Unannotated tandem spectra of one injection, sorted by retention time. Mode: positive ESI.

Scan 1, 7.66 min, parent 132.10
abundant (over 30%) | 71.9312, 72.9343, 73.9360, 90.9026, 90.9393
less abundant (5 to 30%) | 55.9335, 62.9324, 72.9283, 89.9377, 113.9494

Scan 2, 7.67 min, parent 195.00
abundant (over 30%) | 163.0712, 167.1065
less abundant (5 to 30%) | 65.0445, 74.9362, 79.0554, 93.0658, 131.0849, 146.9869, 149.0942

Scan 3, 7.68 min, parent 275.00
abundant (over 30%) | 123.0793, 124.0832, 125.0848, 171.0876, 257.1664
less abundant (5 to 30%) | 97.0916, 151.0743, 153.0794, 170.0878, 255.1619

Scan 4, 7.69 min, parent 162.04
abundant (over 30%) | 73.0282, 116.0676
less abundant (5 to 30%) | 70.0638, 143.9539
low abundance (up to 5%) | 57.9416

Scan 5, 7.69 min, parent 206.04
abundant (over 30%) | 73.0317, 81.0672

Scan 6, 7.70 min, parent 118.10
abundant (over 30%) | 58.0646, 71.9296, 72.9372
less abundant (5 to 30%) | 55.9332, 56.9409, 59.0731, 76.9316, 89.9374, 89.9486
low abundance (up to 5%) | 98.9676

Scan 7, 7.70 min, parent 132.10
abundant (over 30%) | 55.9343, 62.9294, 71.9279, 72.9354, 73.9368, 89.9398, 90.9021
less abundant (5 to 30%) | 86.0945, 90.0530, 90.9378

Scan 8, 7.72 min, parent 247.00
abundant (over 30%) | 151.0665, 175.1146, 201.1314, 211.1340, 229.1288, 229.1480
less abundant (5 to 30%) | 67.0525, 71.0448, 109.1026, 229.1608

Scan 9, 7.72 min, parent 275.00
abundant (over 30%) | 189.0279
less abundant (5 to 30%) | 85.0292, 179.9459, 217.0887, 240.1248
low abundance (up to 5%) | 177.9258, 207.1189

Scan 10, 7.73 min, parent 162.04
abundant (over 30%) | 73.0276, 116.0699
less abundant (5 to 30%) | 70.0646, 98.9601, 117.0744, 134.0615
low abundance (up to 5%) | 91.0524

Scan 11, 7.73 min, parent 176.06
abundant (over 30%) | 55.9339, 176.0597

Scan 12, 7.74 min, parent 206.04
abundant (over 30%) | 160.0983
less abundant (5 to 30%) | 188.1099

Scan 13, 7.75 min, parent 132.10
abundant (over 30%) | 72.9365, 73.9365, 90.9030
less abundant (5 to 30%) | 55.9326, 62.9282, 71.9288, 89.9376, 90.9398, 97.9381

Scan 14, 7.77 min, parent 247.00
abundant (over 30%) | 151.0754, 203.1064, 229.1146, 229.1433
less abundant (5 to 30%) | 67.0565, 79.0500, 130.0694, 155.1016, 203.0951

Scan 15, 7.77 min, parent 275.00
abundant (over 30%) | 189.0272
less abundant (5 to 30%) | 207.0378
low abundance (up to 5%) | 179.9402

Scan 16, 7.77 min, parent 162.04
abundant (over 30%) | 73.0285, 116.0707

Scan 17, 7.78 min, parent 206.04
abundant (over 30%) | 73.0263

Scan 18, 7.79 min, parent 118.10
abundant (over 30%) | 58.0649, 59.0733, 72.9358
less abundant (5 to 30%) | 55.9331, 57.8911, 71.9286, 89.9381
low abundance (up to 5%) | 59.0497, 59.9305, 76.9280

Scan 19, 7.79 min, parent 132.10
abundant (over 30%) | 72.9352, 73.9369, 90.9026
less abundant (5 to 30%) | 55.9352, 56.9345, 56.9615, 62.9285, 71.9273, 89.9368, 90.9377

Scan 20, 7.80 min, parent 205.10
abundant (over 30%) | 149.0211
less abundant (5 to 30%) | 53.0396, 57.0324, 145.0603

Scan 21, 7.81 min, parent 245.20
abundant (over 30%) | 55.0578

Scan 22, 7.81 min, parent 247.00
abundant (over 30%) | 199.0390, 201.1015, 229.0948
less abundant (5 to 30%) | 111.1126

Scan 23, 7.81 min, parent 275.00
abundant (over 30%) | 170.0590, 189.0295, 201.0638
less abundant (5 to 30%) | 179.9392, 188.0722, 192.0928, 211.0834

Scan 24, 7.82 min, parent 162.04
abundant (over 30%) | 73.0279
less abundant (5 to 30%) | 70.0641, 116.0701, 144.0680
low abundance (up to 5%) | 55.9368, 134.0727

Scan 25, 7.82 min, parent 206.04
abundant (over 30%) | 73.0245

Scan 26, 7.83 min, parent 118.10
abundant (over 30%) | 58.0641, 72.9367
less abundant (5 to 30%) | 55.9328, 59.0713, 71.9286, 76.9313, 89.9372
low abundance (up to 5%) | 59.9275, 76.9222

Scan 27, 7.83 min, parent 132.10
abundant (over 30%) | 72.9367, 90.9025
less abundant (5 to 30%) | 55.9361, 61.9289, 62.9292, 71.9257, 73.9346, 89.9392, 103.9504, 113.9570

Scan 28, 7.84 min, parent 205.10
abundant (over 30%) | 130.9262, 148.9337, 149.0285, 163.1094, 171.9459, 187.1100

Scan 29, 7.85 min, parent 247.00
abundant (over 30%) | 229.1437, 247.0022
less abundant (5 to 30%) | 62.9825

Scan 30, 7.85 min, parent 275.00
abundant (over 30%) | 115.0562, 130.0587, 144.0756, 145.0719, 173.0649, 229.0507, 229.0935, 257.0827, 257.1099
less abundant (5 to 30%) | 112.9860

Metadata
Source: Mus musculus
Instrument: ABI Sciex 5600 TripleTOF
Run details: material: serum; treatment: none (chow diet); genotype: wild type
Title: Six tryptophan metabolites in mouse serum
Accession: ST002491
